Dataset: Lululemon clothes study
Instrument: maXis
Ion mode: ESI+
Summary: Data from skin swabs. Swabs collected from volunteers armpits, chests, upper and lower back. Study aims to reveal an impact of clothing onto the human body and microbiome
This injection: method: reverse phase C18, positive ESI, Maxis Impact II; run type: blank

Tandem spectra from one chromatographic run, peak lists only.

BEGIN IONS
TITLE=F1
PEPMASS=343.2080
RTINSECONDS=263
110.0620 244
149.0980 252
163.0758 315
181.0326 315
183.0182 244
189.1083 244
195.1033 448
199.1351 244
209.1587 260
209.1846 260
273.1573 236
293.2149 283
325.2223 393
343.2101 999
END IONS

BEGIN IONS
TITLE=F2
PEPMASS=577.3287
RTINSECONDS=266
181.1235 333
237.1137 374
249.1461 682
255.1474 309
335.1781 325
337.1740 503
373.2237 487
414.2068 341
531.3247 349
541.3062 333
561.3386 430
575.3192 414
575.4094 439
577.3304 999
END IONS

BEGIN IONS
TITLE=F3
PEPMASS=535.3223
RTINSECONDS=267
144.1354 122
153.0952 143
179.1403 122
251.1266 125
317.2232 125
321.1725 147
335.1772 143
401.2150 175
499.2792 136
517.2610 172
517.3361 129
533.2667 244
533.3078 380
535.3168 999
END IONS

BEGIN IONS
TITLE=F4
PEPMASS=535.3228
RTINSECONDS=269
167.1083 286
177.0541 318
180.0371 261
248.1815 255
249.1488 305
267.1581 344
309.1469 286
335.1820 305
419.2340 363
419.2685 267
519.3284 325
533.2714 274
533.3102 999
535.3245 884
END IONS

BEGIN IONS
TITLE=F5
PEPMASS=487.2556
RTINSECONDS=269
97.1094 282
125.0991 268
195.1031 261
203.1369 246
209.1095 261
227.1288 999
230.1283 311
231.1112 282
245.1386 709
291.1959 268
293.1703 246
299.1477 680
467.2570 246
469.2473 492
END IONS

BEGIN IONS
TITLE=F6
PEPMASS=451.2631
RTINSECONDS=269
140.0430 318
207.0470 354
209.0571 318
229.1369 300
241.0738 292
277.1276 292
297.1665 300
337.1303 300
351.2072 292
418.2986 310
449.1721 371
449.2130 310
449.2513 769
451.2646 999
END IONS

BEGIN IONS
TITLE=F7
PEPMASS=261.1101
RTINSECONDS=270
95.0860 157
113.0484 163
127.1158 152
137.0984 135
153.0974 180
165.0869 180
189.1104 157
226.1453 180
231.0501 163
233.1496 146
234.0780 180
243.0500 152
249.1042 140
261.1089 999
END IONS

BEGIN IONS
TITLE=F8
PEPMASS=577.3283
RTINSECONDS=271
195.1277 209
246.1116 215
253.0740 250
292.1407 232
335.1952 209
377.1577 261
380.2114 267
419.2494 203
463.2646 203
547.8346 203
561.3383 203
575.2773 285
575.3179 470
577.3312 999
END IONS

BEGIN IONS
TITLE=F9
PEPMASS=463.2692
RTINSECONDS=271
95.0510 317
109.0611 346
123.0799 336
123.1197 346
125.0853 355
147.0812 317
164.1083 346
171.1000 317
201.0443 384
203.1280 384
259.1580 375
429.2489 403
461.2514 999
463.2626 663
END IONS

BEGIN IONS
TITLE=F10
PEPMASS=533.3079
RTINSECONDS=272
99.0458 340
227.1679 325
237.1473 325
307.1528 303
335.1849 394
349.1944 431
360.1552 318
391.1714 310
480.2440 303
531.2603 719
531.2770 303
531.2853 371
531.3334 484
533.3076 999
END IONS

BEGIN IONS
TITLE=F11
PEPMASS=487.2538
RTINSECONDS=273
205.0891 224
227.1287 999
228.1401 275
245.1424 461
246.1375 230
297.1156 237
329.1598 237
330.0818 237
367.6707 288
451.2728 230
467.3283 288
469.2475 819
470.2375 301
485.2602 263
END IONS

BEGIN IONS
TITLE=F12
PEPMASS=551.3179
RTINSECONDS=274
241.2166 281
245.1559 259
260.0960 259
290.1609 274
335.1892 296
349.2051 422
359.1878 281
367.2202 281
373.2862 252
536.3243 281
549.2729 474
549.3058 843
549.3749 274
551.3217 999
END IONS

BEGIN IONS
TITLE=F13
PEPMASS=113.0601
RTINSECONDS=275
95.0999 83
113.0600 999
END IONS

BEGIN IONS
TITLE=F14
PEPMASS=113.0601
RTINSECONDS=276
113.0376 156
113.0587 999
END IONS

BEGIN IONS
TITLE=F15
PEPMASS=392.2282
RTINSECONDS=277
113.0596 999
113.1086 51
114.0618 136
123.0758 45
149.1003 61
164.0781 45
165.0898 41
222.1536 48
245.1415 41
328.2205 41
334.1569 48
342.6707 48
377.2708 72
392.2293 224
END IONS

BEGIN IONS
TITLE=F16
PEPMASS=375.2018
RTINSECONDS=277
113.0610 999
114.0626 307
128.1217 126
185.1011 129
209.1441 119
210.1562 108
216.0957 126
221.1604 115
230.1253 115
245.1446 115
293.1158 115
313.2363 168
323.1351 129
367.1700 119
END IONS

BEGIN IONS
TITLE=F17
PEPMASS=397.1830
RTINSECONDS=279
121.1021 104
125.0998 172
135.0799 107
153.0929 107
155.1027 110
181.1183 107
185.0687 124
209.1169 116
211.1327 113
311.1662 119
377.2798 161
379.2429 124
395.2330 144
397.1819 999
END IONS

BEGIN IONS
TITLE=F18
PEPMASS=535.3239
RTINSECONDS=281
119.0848 149
138.0565 152
178.0626 160
184.0716 275
315.1980 141
335.1783 282
419.1342 137
419.2374 412
518.3184 186
519.3178 160
520.3304 189
533.2272 141
533.3051 795
535.3213 999
END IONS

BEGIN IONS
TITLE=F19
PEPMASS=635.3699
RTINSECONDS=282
101.0592 345
151.0717 345
165.0976 354
205.1031 327
319.1797 490
325.1223 572
342.1696 336
350.1989 381
369.2268 409
387.1894 372
518.2402 381
617.3583 463
633.3599 844
635.3632 999
END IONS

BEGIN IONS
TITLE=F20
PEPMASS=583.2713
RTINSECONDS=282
125.0633 230
185.0768 230
238.1454 236
267.1589 379
303.1527 279
395.1706 292
409.1869 559
444.2054 273
533.3115 242
580.3393 403
581.2858 515
581.2972 447
581.3541 385
583.2727 999
END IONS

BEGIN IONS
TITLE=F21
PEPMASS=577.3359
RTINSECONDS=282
111.0839 392
213.1159 410
277.0548 366
335.2253 375
347.1756 437
365.2088 384
419.2401 375
463.2704 366
556.3054 366
574.3193 437
575.2836 437
575.3262 544
575.3685 910
577.3298 999
END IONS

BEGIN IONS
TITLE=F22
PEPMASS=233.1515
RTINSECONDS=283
83.0895 91
105.0722 63
129.0680 77
173.1252 91
174.0435 91
175.1118 77
179.1031 91
187.1279 67
188.1372 95
197.0775 70
217.0658 63
217.1128 137
226.1249 105
233.1508 999
END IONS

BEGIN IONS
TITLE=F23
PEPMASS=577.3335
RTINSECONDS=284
143.1140 192
176.1015 202
189.0890 230
227.1282 220
337.2072 239
343.1796 192
387.2042 230
446.1970 206
557.3116 197
559.3367 206
575.2236 249
575.2851 202
575.3237 394
577.3348 999
END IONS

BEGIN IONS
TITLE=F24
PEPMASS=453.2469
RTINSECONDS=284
93.0716 95
117.0687 80
227.1269 71
253.1126 71
261.0696 73
291.1620 71
322.1085 84
338.7228 86
344.1653 78
356.1562 73
435.2318 104
438.7697 78
451.2597 278
453.2437 999
END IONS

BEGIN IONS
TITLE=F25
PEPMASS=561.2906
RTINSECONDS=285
97.0674 345
227.1259 448
265.1397 495
331.1566 373
331.2110 364
373.1920 467
373.2226 401
385.2271 383
414.1909 364
415.2391 999
529.4963 355
559.2333 355
559.2833 430
559.3260 430
END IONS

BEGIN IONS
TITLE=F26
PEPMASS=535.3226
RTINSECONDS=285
139.0785 218
149.0955 218
155.1051 224
175.1171 224
184.0692 224
247.0964 218
281.1436 224
353.1765 224
417.2624 279
515.2457 224
518.3223 557
518.7096 230
533.3083 999
535.3199 829
END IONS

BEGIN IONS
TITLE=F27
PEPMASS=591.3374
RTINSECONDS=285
173.0964 829
209.1153 872
247.1755 808
249.1142 786
269.1988 786
297.1751 829
335.1794 978
347.1843 808
348.1781 850
359.2001 999
417.2484 808
537.3354 786
573.3297 786
589.2968 999
END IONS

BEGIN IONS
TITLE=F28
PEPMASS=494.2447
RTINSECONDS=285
103.0448 270
123.1200 270
125.0967 262
147.0478 277
149.1271 285
245.0782 594
251.1334 270
285.1178 270
343.1833 285
367.1203 262
449.2833 262
491.2360 333
492.2490 309
494.2423 999
END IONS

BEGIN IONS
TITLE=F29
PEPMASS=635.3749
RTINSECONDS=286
141.0939 542
223.0600 361
245.1292 380
295.1140 352
309.1725 390
335.2100 342
415.0429 352
426.1640 419
475.2568 561
599.3242 514
615.3352 457
633.3144 428
633.3718 999
635.3770 837
END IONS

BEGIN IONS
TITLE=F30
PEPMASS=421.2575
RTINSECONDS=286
109.0677 202
205.0804 190
237.1447 202
243.0509 183
245.0669 215
261.1471 228
281.1706 234
283.1777 196
321.1695 209
375.2199 196
395.1634 202
395.1990 228
419.2430 221
421.2564 999
END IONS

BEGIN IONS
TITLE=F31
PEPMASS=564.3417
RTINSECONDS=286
99.0910 533
130.0541 493
245.1334 666
337.1489 599
379.1828 466
387.1994 626
395.1040 533
433.2189 519
461.2859 493
515.2507 506
529.3023 479
530.3037 546
547.3187 719
561.3406 999
END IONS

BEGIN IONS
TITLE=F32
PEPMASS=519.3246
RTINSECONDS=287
125.0945 145
143.1093 161
224.0723 181
271.1302 145
292.6797 149
319.1774 165
386.1418 149
420.2317 161
433.2436 149
501.3044 270
503.3011 161
517.2726 210
517.3071 254
519.3253 999
END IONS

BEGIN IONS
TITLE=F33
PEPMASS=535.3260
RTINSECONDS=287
93.0678 193
151.1133 193
184.0702 326
207.0843 221
249.1521 237
251.1215 254
293.1694 304
315.2086 193
327.1355 193
349.1004 210
349.2083 386
515.3002 315
533.3010 596
535.3234 999
END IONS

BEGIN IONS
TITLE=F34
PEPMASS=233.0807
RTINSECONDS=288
81.0617 891
113.0868 648
145.0959 810
162.0692 810
163.0365 756
164.0272 999
174.0621 648
181.0272 648
201.0675 756
201.0873 594
203.0462 675
213.0154 945
216.0607 594
217.0747 648
END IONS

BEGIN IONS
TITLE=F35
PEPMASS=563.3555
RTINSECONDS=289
167.1022 209
193.0918 209
220.1400 203
225.1021 245
269.1367 209
333.2004 311
337.1892 209
344.2063 221
365.1811 227
412.6931 209
546.3395 245
556.8273 215
561.3405 401
563.3592 999
END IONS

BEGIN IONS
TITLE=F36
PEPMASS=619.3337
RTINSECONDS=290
171.0993 340
213.1212 340
227.1261 999
245.1341 387
307.1548 394
385.2187 673
393.2221 292
401.2220 292
416.2309 442
431.2267 503
555.3197 564
581.3262 503
617.3015 394
617.3575 347
END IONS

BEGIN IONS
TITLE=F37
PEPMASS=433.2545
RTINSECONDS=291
163.1109 285
189.0481 177
215.1456 204
230.1256 183
245.0763 204
259.1685 226
282.1499 220
299.2096 199
349.1788 193
413.2476 231
417.1920 220
431.2134 210
431.2573 204
433.2568 999
END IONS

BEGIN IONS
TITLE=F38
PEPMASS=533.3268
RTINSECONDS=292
143.1071 631
155.1054 513
184.0740 999
193.1169 486
212.0692 513
217.1434 763
333.2029 486
370.2336 526
377.1920 605
429.2114 618
477.2933 631
515.3315 592
517.3203 684
531.2946 631
END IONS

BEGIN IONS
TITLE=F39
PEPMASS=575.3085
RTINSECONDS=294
207.1386 266
227.1277 431
276.1538 280
333.2096 402
387.2031 525
388.2038 273
417.2280 280
419.2445 331
515.3269 302
539.2808 388
541.3453 338
557.3085 618
573.3430 280
575.3145 999
END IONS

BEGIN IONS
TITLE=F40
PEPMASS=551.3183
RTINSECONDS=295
191.0162 199
208.1143 285
219.1038 189
267.1620 250
277.1391 214
283.1516 194
322.2336 224
353.1715 347
491.3016 224
508.6938 184
540.2643 194
549.3027 479
549.3386 999
551.3130 224
END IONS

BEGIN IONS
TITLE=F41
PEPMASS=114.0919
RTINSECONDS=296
114.0904 999
114.1631 272
END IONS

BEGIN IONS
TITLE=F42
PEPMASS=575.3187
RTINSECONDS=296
125.0953 301
177.1258 433
203.1265 287
209.0751 279
227.1271 580
387.2511 316
401.2122 698
521.2712 330
525.3094 375
543.3162 287
561.3294 521
573.2667 323
573.3654 301
575.3198 999
END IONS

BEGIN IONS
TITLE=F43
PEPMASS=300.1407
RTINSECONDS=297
83.0551 312
98.0313 330
107.0534 522
182.0926 376
189.1083 440
217.0738 312
227.0584 412
231.0544 293
235.1219 422
245.0702 394
256.0934 275
263.0824 385
273.1442 293
300.1431 999
END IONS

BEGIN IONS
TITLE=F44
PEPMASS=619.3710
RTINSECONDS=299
95.0882 358
171.1005 706
189.0973 504
227.1288 367
271.1532 385
311.1909 367
333.2055 440
376.2042 358
431.2599 403
433.2725 467
583.3530 477
600.3069 358
617.3517 449
619.3787 999
END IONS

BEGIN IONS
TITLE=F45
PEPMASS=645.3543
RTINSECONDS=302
213.1142 635
227.1291 999
261.0379 480
383.1982 403
397.2184 527
401.2247 472
415.2317 488
441.2522 465
459.2631 542
609.3347 457
611.3407 480
625.3243 503
643.2364 472
643.3751 589
END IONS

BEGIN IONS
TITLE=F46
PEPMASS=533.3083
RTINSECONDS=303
95.0493 485
115.0926 471
164.0959 485
199.1012 471
211.0999 542
227.1252 885
231.1281 485
249.1425 542
282.1663 471
333.2010 528
417.1833 485
530.3200 585
531.2956 999
533.3041 942
END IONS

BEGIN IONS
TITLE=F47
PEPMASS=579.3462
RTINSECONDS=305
99.0432 241
243.1373 284
245.1388 416
267.1631 262
303.1558 262
351.2352 277
364.1991 248
375.2286 277
385.2534 292
403.2398 248
404.2882 255
560.3231 284
577.3388 970
579.3477 999
END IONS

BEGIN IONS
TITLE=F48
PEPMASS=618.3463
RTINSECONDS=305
95.0882 321
189.1123 582
191.0961 356
227.1276 999
245.1371 382
275.1620 330
299.1990 348
355.2084 356
397.2222 365
413.2125 765
417.2242 443
583.3148 634
598.3273 408
613.2842 330
END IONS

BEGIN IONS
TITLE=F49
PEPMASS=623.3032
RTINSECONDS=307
217.0892 215
248.1690 221
307.1894 302
413.2125 261
416.1955 215
435.2018 459
448.2226 244
563.3353 221
598.3245 238
620.3762 273
621.3322 476
621.3651 470
621.4280 285
623.3064 999
END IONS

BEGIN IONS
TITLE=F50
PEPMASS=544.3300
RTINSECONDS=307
95.0862 460
125.0938 999
159.1189 447
207.0985 486
207.1444 552
237.1537 473
257.0980 460
277.1707 670
313.1770 447
329.1700 513
353.2239 447
387.2323 670
521.9849 552
527.3168 513
END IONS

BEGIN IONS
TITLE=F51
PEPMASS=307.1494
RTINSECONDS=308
122.0615 327
135.0820 554
153.0582 269
165.1281 369
183.0313 269
227.0568 420
229.0719 411
236.1027 353
245.0675 571
263.0829 319
281.1500 269
290.2720 277
298.1385 269
307.1516 999
END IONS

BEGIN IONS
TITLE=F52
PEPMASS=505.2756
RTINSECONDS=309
83.0495 290
143.0686 299
192.1434 290
245.1381 452
275.1253 435
293.1342 401
317.1726 939
318.1798 401
335.1747 307
485.3332 299
503.2599 444
503.2950 802
503.3315 478
505.2771 999
END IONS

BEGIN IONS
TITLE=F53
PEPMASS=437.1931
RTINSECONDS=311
101.0611 41
131.0141 58
141.0511 54
192.1425 55
245.1288 42
293.1735 49
333.2035 42
337.1896 46
375.2038 42
417.2318 42
420.2760 47
434.7324 51
435.2716 225
437.1928 999
END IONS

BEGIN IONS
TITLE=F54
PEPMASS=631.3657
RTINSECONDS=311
209.1171 846
217.1155 624
227.1260 721
247.1033 500
257.0723 500
387.2404 930
426.2619 569
455.2681 527
461.1183 513
483.2603 513
595.3366 694
613.3476 999
628.3079 638
629.3391 666
END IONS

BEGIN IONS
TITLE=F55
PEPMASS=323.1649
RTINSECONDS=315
99.0772 120
107.0494 218
123.0804 117
147.0794 187
151.0771 385
169.0645 222
176.0820 323
180.1309 124
227.0695 120
229.1228 128
243.0974 124
305.1501 128
321.2036 237
323.1647 999
END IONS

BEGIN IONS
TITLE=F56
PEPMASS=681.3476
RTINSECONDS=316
99.0415 246
184.0713 215
213.1232 179
227.1325 188
267.1177 206
341.2018 184
493.2404 229
643.3538 211
678.3200 264
679.3276 233
679.3685 220
679.4233 282
679.4651 300
681.3486 999
END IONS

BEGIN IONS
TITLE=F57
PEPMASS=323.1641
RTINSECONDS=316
91.0596 148
92.0562 174
139.0716 148
149.1321 161
151.0777 191
161.0662 152
166.0689 143
176.0830 921
176.1122 191
189.0903 209
193.1666 187
243.1006 235
321.2021 417
323.1644 999
END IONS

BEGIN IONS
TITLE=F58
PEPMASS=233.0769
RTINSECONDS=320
77.0182 219
123.0381 235
134.0702 171
163.1482 138
189.1299 235
209.1209 122
217.1389 162
218.0908 195
218.1496 309
231.1594 227
233.0765 999
END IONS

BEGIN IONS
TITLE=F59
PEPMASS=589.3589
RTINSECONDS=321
209.1555 407
226.1307 354
241.1459 424
284.6907 416
351.2166 362
383.2404 416
401.2263 389
429.2486 575
553.3637 672
569.3303 460
571.3514 504
581.2634 380
587.3369 469
589.3619 999
END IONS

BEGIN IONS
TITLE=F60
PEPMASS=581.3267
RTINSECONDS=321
129.0837 215
155.0653 199
161.1373 199
198.1608 199
211.1793 199
245.1350 220
267.1572 473
337.0990 263
363.2073 236
413.7813 188
435.1892 193
563.2120 199
579.3541 585
581.3297 999
END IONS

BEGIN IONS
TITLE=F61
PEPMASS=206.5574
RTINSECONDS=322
105.0345 999
105.0823 151
160.9918 191
164.1085 177
167.0658 177
173.1145 197
178.9776 125
179.0049 401
195.0492 125
197.0100 736
202.0114 131
204.0545 171
205.0143 112
END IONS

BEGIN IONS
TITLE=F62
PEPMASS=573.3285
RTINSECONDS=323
189.1134 242
225.1329 200
227.1291 242
235.0909 200
261.1071 186
293.1666 172
337.1039 999
383.2025 265
385.2107 209
397.2213 186
399.2433 223
415.2201 228
537.3041 172
555.3100 381
END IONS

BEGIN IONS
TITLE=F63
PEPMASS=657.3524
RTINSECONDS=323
171.1046 315
227.1324 338
334.1030 243
334.1892 185
337.1053 855
338.1096 999
339.1097 954
340.1083 203
345.1631 225
345.2026 194
467.2278 211
469.2357 185
470.2260 203
603.3743 211
END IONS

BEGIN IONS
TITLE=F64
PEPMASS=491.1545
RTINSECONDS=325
105.0327 219
107.0410 64
149.0612 404
160.9904 105
197.0099 93
215.0219 123
267.0555 69
273.0825 66
334.0970 999
335.0964 197
345.0684 64
475.1065 120
476.1068 82
476.1468 67
END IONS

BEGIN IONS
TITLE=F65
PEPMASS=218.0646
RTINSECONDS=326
105.0343 999
111.0901 234
125.0589 213
160.1329 234
160.9706 205
160.9949 262
179.0023 432
195.0501 262
196.9881 191
197.0130 319
198.0196 198
204.0555 248
215.0263 510
216.0372 205
END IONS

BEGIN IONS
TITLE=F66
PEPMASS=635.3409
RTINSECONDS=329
141.0905 119
171.1120 122
191.1429 149
213.1055 110
255.1363 110
335.1917 131
337.1083 332
391.2470 110
410.2529 137
447.2401 116
599.4166 110
632.4186 122
633.3616 210
635.3448 999
END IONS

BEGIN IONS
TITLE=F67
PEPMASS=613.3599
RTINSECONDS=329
189.1155 534
227.1242 999
371.1495 370
409.2330 327
412.7010 310
426.2432 353
453.2483 344
454.2423 413
595.2957 336
595.3427 336
595.3882 439
610.3904 362
611.3237 775
611.3768 353
END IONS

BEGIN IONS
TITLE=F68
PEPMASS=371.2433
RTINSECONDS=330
93.0716 132
125.0978 106
143.1093 103
177.1603 116
189.1494 103
216.1105 103
267.0892 106
277.1080 106
307.1909 112
313.1155 119
355.1770 170
369.2524 151
369.2955 125
371.2403 999
END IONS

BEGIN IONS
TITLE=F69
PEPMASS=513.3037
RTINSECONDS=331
127.1117 229
139.0763 438
167.1124 229
252.1158 242
274.0632 242
317.2060 235
354.1456 222
377.1589 248
467.0825 274
467.2613 999
468.2697 477
476.2906 248
511.3440 438
513.3024 699
END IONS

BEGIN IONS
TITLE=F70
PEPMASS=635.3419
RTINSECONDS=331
177.0879 263
227.0604 344
255.0990 250
300.1368 250
309.1812 263
337.1028 742
339.1154 310
361.1998 257
367.2677 371
488.7665 263
542.8092 277
632.3713 371
633.3560 364
635.3365 999
END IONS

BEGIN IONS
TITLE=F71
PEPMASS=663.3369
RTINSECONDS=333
137.1337 71
201.0871 71
211.0926 90
249.1107 97
254.1655 73
313.1822 110
318.1676 70
437.2157 68
455.2547 70
475.2293 99
476.2227 84
501.3008 70
661.3797 126
663.3345 999
END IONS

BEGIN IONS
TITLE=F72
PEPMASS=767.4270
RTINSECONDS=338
199.1710 666
269.1525 744
309.1487 646
325.0992 685
349.1739 646
365.1952 646
371.6935 646
393.2366 666
437.2122 627
511.2833 627
579.3640 725
749.3936 725
762.8591 627
765.4308 999
END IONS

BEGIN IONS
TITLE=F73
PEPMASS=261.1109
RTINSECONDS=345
207.1385 515
233.0527 515
239.0773 612
243.1219 741
243.2088 999
END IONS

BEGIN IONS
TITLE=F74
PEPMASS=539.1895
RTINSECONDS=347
125.0925 39
143.1095 67
181.1266 55
221.1489 45
253.1258 44
376.2047 35
408.2755 41
470.7745 45
471.1851 35
523.3975 39
536.3277 44
537.3010 49
537.3517 103
539.1924 999
END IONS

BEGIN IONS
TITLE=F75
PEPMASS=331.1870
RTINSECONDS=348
142.0798 259
148.9839 259
149.0630 278
167.0740 314
172.1443 231
174.1332 250
175.0331 278
217.1337 250
295.2580 268
296.2821 250
306.1704 324
315.1985 278
320.1464 379
331.1848 999
END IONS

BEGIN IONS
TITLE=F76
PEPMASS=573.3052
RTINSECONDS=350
185.0146 236
215.1426 236
227.1286 296
239.2378 449
269.1925 225
281.1939 213
283.1325 272
313.2720 999
314.2743 325
393.2361 248
396.3162 207
482.2941 230
527.3330 201
555.3015 307
END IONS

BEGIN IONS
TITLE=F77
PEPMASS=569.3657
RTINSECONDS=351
95.0474 284
107.0947 293
129.0862 284
165.0925 302
199.1575 293
267.1583 284
305.6859 302
313.2746 495
336.1696 293
357.1990 293
500.7441 293
545.3036 330
567.3239 541
569.3619 999
END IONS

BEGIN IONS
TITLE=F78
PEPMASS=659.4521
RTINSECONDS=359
171.1187 691
215.1328 573
259.1652 867
283.1676 764
351.2159 588
451.3267 646
469.2972 705
485.3286 646
605.4171 588
623.4330 999
624.4519 735
642.4568 632
657.3751 940
657.4296 896
END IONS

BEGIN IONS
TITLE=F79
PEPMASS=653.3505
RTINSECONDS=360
85.0266 103
170.0728 101
171.0715 101
234.1513 106
239.1288 138
283.1570 95
383.2272 98
437.2202 117
465.2455 106
510.3294 98
625.3159 101
637.4067 146
651.3928 109
653.3503 999
END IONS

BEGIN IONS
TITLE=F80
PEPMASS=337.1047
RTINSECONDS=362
101.0630 179
137.1288 248
139.0735 256
150.1011 230
169.1234 188
171.0297 256
189.1297 239
215.1741 273
236.0995 196
241.1352 171
255.0866 196
318.6787 213
335.1799 188
337.1042 999
END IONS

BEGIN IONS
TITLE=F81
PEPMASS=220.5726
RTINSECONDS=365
94.0172 128
105.0341 999
106.0358 89
106.9338 54
160.9902 226
161.0954 231
163.0752 172
178.9751 93
178.9991 133
197.0136 123
200.9770 162
209.0657 202
215.0229 340
218.0674 167
END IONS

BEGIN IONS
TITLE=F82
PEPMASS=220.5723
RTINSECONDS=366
90.9496 154
105.0341 999
157.1684 207
160.9920 415
163.0782 200
179.0023 146
187.0276 192
197.0146 438
204.1065 215
209.0672 238
215.0238 323
216.0290 169
218.0122 184
219.0396 223
END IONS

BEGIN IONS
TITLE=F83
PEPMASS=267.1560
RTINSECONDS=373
169.1680 265
203.1343 211
236.1032 133
249.1470 242
253.7183 47
259.1235 195
267.1561 999
END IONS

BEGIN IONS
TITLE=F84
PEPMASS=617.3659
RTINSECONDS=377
95.0863 107
105.0714 115
165.0909 132
177.1185 230
221.1142 115
227.1265 164
239.1652 121
337.0996 124
409.2049 112
437.3361 115
495.2566 115
596.4004 118
615.3821 150
617.3693 999
END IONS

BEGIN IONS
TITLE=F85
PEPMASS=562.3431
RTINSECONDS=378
89.0591 510
97.1067 361
163.0747 542
174.0699 383
176.1227 393
205.0831 531
227.1228 553
233.0773 404
371.2448 999
420.2439 404
537.2971 372
541.3345 425
545.4429 446
562.3445 446
END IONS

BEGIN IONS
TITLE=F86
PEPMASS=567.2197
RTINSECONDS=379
99.0829 89
145.0501 82
212.1615 75
268.1606 99
273.1371 82
347.1127 181
349.1855 77
365.1323 101
365.2413 84
368.8736 77
435.2183 84
445.1876 121
565.3701 92
567.2218 999
END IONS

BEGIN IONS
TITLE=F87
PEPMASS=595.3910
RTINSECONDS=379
139.1465 568
176.1145 568
193.1108 568
245.1319 585
286.1508 637
318.2476 603
351.2596 585
379.7190 706
389.2834 792
451.2589 585
580.3804 637
584.3690 999
592.3427 706
592.8826 620
END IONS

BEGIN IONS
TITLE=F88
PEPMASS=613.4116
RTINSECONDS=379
139.1136 393
163.1075 446
175.1169 531
191.0986 393
224.0661 393
285.1848 404
291.2350 404
304.2178 436
371.2388 425
477.2725 468
595.3907 999
596.3954 468
604.9233 468
613.4116 553
END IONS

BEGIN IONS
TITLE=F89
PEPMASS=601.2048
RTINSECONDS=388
95.0534 96
95.0864 83
175.1149 99
191.0691 102
207.0991 85
233.0786 219
234.0782 195
251.1464 93
381.1003 128
474.2943 91
479.1688 107
518.3075 91
599.3615 131
601.2067 999
END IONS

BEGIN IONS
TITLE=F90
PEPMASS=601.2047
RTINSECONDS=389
89.0658 121
133.1015 104
165.0875 101
173.1372 121
233.0775 196
357.2896 104
381.0933 113
382.0935 110
384.1060 101
479.1714 113
532.2916 130
581.3856 98
599.3546 98
601.2064 999
END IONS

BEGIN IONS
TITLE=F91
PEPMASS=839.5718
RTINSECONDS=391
184.1055 132
245.1230 143
257.1418 129
276.2004 150
291.1928 125
316.1711 125
334.1535 143
393.1628 136
680.1896 143
721.9199 132
836.5406 140
836.5574 150
837.5388 315
839.5726 999
END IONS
